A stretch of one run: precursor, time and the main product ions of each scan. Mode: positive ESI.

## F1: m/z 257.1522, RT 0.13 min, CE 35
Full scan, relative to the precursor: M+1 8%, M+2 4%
[212.0949,100]

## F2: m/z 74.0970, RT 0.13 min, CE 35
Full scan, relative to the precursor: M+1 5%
[74.0607,3]
[74.0971,100]
[74.1158,2]

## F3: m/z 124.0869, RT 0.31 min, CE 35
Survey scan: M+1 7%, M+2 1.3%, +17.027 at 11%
[83.0609,3]
[124.0870,100]

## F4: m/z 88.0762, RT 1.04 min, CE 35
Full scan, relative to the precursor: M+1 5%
[68.0425,10]
[72.0814,100]

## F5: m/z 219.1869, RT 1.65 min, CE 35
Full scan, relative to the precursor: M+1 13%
[219.1102,1]
[219.1514,1]
[219.1871,100]
[219.2328,1]
[219.2761,1]

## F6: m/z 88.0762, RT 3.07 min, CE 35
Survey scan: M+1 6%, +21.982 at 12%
[72.0814,100]

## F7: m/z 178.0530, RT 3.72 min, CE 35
[68.9238,28]
[100.0633,37]
[119.0708,46]
[120.9842,29]
[137.0827,32]
[160.1501,31]
[162.0768,100]

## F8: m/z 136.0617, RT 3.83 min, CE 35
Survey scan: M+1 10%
[119.0355,1]
[136.0619,100]

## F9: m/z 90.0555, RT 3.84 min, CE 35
[72.0815,100]
[80.0179,13]
[90.0560,14]

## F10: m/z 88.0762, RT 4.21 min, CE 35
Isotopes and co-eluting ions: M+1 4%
[50.5060,11]
[58.6669,11]
[63.9372,11]
[70.0657,14]
[72.0815,100]
[72.7223,11]
[74.7364,10]
[81.2059,11]

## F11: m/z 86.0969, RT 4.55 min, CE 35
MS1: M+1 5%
[60.9642,4]
[69.0707,14]
[86.0970,100]

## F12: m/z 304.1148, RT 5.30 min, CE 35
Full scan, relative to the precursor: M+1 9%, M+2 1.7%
[86.0606,22]
[104.0710,100]

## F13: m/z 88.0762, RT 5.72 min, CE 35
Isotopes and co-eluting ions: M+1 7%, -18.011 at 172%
[56.9435,11]
[61.6828,11]
[70.7111,14]
[72.0814,100]
[83.4723,13]

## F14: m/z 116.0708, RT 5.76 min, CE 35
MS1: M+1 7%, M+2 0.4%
[70.0658,100]
[116.0709,47]

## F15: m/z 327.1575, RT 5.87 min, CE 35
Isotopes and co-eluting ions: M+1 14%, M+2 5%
[212.0949,100]

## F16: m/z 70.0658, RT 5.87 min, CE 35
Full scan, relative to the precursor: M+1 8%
[68.0502,2]
[70.0658,100]

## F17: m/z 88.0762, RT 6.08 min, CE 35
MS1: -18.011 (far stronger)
[72.0814,100]

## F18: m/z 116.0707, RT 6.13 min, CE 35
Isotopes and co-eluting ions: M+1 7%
[70.0658,100]
[116.0709,48]

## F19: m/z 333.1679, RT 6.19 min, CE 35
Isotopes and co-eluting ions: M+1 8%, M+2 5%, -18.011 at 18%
[212.0950,100]

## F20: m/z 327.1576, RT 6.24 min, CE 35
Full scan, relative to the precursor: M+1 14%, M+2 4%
[212.0950,100]

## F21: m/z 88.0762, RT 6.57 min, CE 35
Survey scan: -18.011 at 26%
[52.6314,10]
[60.8738,11]
[72.0814,100]

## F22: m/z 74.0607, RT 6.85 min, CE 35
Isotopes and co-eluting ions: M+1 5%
[59.8097,86]
[61.7060,100]

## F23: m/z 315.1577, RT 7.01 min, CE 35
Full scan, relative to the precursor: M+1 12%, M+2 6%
[212.0951,100]

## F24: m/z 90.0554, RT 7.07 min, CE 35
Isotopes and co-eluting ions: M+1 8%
[54.9296,5]
[72.0455,5]
[72.0815,44]
[90.0555,100]

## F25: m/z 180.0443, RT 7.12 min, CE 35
[75.1043,28]
[85.6039,28]
[91.2878,31]
[91.6077,27]
[96.8305,30]
[107.2273,32]
[119.7813,29]
[136.0757,46]
[154.0504,100]

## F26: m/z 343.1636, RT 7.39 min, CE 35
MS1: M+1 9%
[132.0768,34]
[212.0950,100]

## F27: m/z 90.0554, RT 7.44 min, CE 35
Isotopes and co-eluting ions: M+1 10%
[68.7020,6]
[72.0814,9]
[74.3641,6]
[90.0555,100]

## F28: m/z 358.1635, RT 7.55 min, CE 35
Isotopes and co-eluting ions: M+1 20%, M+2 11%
[212.0950,100]

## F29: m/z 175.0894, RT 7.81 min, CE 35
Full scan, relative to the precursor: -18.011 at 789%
[62.9994,42]
[70.0657,64]
[118.0864,49]
[130.0976,100]
[159.0774,97]

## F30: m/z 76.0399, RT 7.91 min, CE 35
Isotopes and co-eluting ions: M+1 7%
[53.6211,5]
[55.3114,5]
[56.2013,5]
[56.6508,5]
[58.0658,5]
[60.9103,6]
[76.0400,100]

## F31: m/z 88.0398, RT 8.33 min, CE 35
[53.5671,12]
[58.2218,12]
[59.3168,12]
[64.6447,12]
[72.0814,100]
[85.4682,15]

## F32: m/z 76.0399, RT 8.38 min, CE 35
[53.8500,12]
[56.3258,14]
[58.0660,46]
[76.0401,100]

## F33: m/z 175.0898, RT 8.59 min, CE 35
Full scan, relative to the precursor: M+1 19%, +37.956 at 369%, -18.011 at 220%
[70.0659,55]
[84.0453,36]
[88.0400,88]
[113.0715,69]
[116.0348,46]
[131.0359,30]
[134.0455,100]
[158.0825,30]
[159.0773,77]

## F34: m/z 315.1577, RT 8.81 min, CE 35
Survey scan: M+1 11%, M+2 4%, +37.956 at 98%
[212.0950,100]

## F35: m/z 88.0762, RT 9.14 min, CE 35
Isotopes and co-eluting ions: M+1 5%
[58.6849,12]
[70.4221,15]
[72.0814,100]
[73.0654,17]

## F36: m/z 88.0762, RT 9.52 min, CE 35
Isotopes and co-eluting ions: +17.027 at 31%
[51.7275,12]
[58.0881,14]
[62.0241,14]
[72.0815,100]
[77.2869,15]
[83.4059,15]
[85.6092,15]
[86.2499,17]

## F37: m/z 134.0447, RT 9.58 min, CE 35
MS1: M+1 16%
[51.7783,74]
[56.3297,82]
[59.7379,85]
[78.7195,84]
[89.0436,100]
[100.1059,76]
[115.7390,94]

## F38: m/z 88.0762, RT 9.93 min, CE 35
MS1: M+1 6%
[51.0093,12]
[60.3592,14]
[72.0814,100]
[84.6063,16]

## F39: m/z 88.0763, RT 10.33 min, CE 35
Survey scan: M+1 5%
[51.3044,13]
[51.4592,12]
[57.2703,14]
[58.3066,12]
[60.8981,14]
[72.0814,100]
[84.8860,15]

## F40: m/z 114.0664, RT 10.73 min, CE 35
[66.5304,9]
[114.0667,100]

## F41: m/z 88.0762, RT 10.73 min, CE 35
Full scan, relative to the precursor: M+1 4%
[72.0815,100]

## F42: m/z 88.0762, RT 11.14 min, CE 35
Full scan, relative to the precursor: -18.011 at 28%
[58.1964,18]
[58.2703,18]
[65.8480,23]
[72.0816,100]
[82.6380,21]

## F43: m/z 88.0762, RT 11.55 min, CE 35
[72.0813,100]
[75.6116,15]
[84.2367,16]

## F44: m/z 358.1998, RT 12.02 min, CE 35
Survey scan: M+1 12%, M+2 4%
[212.0950,100]

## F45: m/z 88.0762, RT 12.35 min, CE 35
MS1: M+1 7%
[64.6163,19]
[67.8164,16]
[72.0815,100]

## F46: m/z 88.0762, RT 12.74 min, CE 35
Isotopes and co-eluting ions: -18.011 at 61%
[54.2660,28]
[56.2429,24]
[58.8759,24]
[68.5651,30]
[72.0816,100]

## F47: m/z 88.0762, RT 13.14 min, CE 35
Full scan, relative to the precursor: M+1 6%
[50.3534,18]
[68.8551,20]
[72.0818,100]
[75.6696,23]

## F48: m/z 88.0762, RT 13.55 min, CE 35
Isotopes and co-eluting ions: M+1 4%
[64.1498,19]
[72.0815,100]
[75.8486,20]
[78.0046,17]

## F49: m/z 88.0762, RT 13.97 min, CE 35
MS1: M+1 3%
[72.0815,100]

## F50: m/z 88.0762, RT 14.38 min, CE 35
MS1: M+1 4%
[53.7621,14]
[56.2292,19]
[72.0815,100]

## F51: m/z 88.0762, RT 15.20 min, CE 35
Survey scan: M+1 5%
[58.7233,23]
[60.9101,21]
[72.0816,100]

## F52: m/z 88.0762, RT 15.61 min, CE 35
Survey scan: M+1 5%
[50.5412,19]
[50.7766,17]
[51.8880,16]
[60.4811,20]
[65.2449,21]
[66.9892,24]
[72.0816,100]
[72.1753,20]

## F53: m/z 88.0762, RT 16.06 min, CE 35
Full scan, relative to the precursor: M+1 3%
[59.0409,19]
[72.0781,15]
[72.0814,100]
[75.2362,15]
[83.4623,14]

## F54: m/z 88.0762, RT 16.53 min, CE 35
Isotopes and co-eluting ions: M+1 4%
[56.7540,19]
[61.5436,21]
[72.0815,100]
[73.3541,22]
[79.2846,25]
[79.7948,25]

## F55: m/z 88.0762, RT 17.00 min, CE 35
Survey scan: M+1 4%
[64.0281,3]
[68.8467,3]
[70.0658,22]
[88.0762,100]

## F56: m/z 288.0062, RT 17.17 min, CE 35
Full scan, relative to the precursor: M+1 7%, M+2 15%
[119.0864,38]
[155.9056,31]
[243.9817,100]
[246.2859,25]

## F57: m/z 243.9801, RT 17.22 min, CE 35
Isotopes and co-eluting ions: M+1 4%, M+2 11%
[53.8414,63]
[59.2660,67]
[59.9918,60]
[98.5807,100]
[110.2689,84]
[153.0026,80]
[170.0148,89]
[179.5289,78]
[187.5611,79]

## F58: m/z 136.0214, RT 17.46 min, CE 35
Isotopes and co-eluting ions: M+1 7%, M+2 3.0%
[62.9782,4]
[66.0917,4]
[136.0215,100]

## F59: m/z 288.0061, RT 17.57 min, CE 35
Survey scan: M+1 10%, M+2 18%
[55.1004,66]
[56.6810,66]
[63.2607,71]
[63.8749,64]
[70.4117,63]
[71.7149,75]
[75.6841,63]
[80.6963,74]
[211.8519,82]
[243.9811,100]

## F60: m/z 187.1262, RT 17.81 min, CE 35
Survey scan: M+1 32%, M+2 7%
[83.0861,26]
[88.0222,100]
[162.8996,31]
[187.1270,82]

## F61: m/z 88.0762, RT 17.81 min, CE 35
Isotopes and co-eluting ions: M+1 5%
[51.3365,18]
[62.0190,17]
[63.8555,20]
[72.0814,100]
[73.0850,49]
[76.7408,17]

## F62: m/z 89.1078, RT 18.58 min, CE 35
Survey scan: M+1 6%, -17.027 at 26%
[72.0815,100]

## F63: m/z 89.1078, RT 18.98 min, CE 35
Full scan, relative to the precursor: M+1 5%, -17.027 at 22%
[72.0815,100]

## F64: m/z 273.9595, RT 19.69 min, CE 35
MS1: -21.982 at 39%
[71.9808,53]
[143.0212,55]
[247.2605,60]
[256.9331,100]

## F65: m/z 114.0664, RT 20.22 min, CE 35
[58.4896,11]
[69.4430,12]
[102.5857,17]
[114.0665,100]

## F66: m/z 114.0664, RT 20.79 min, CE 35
[50.3846,8]
[62.7300,9]
[97.3369,10]
[98.3407,12]
[101.8020,10]
[114.0666,100]

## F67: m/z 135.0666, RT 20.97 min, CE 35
[59.1852,92]
[63.4179,81]
[77.6828,88]
[89.7758,87]
[96.6529,96]
[100.1595,100]
[123.5275,95]
[127.8826,88]

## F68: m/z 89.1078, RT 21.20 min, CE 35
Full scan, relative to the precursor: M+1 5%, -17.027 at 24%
[72.0815,100]

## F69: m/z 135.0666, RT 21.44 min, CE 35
[67.1127,89]
[70.5769,81]
[71.5377,85]
[74.2570,86]
[76.7048,96]
[91.0555,100]
[91.2885,91]
[103.3056,83]

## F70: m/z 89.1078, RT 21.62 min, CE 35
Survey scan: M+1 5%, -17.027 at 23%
[72.0814,100]

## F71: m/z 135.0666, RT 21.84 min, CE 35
[54.0280,91]
[59.6107,84]
[98.9823,100]

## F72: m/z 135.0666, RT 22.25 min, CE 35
[55.4765,54]
[61.0645,48]
[69.2044,51]
[77.1467,54]
[91.0553,100]
[118.0086,80]

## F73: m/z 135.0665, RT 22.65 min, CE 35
[52.9691,74]
[61.9107,85]
[62.9076,90]
[131.1742,100]

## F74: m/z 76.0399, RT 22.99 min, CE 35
[54.1151,53]
[68.7593,59]
[70.8540,62]
[71.6699,55]
[76.0402,100]

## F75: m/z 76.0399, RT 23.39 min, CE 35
[53.6145,90]
[64.9828,100]

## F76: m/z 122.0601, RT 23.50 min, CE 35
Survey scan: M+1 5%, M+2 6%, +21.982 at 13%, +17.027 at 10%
[52.5455,69]
[61.3802,70]
[80.5039,81]
[81.0709,86]
[83.3479,76]
[91.2856,89]
[94.6122,100]
[95.1630,90]
[112.2361,78]
[117.2096,84]

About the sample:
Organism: Mus musculus
Mass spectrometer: Thermo Q Exactive Orbitrap
Health: normal pregnancy (euglycemic)
Genotype: wild type dam
Treatment: 13C-glucose infusion of dam for 3 hours
Time: embryonic day 10
Material: fetal brain
This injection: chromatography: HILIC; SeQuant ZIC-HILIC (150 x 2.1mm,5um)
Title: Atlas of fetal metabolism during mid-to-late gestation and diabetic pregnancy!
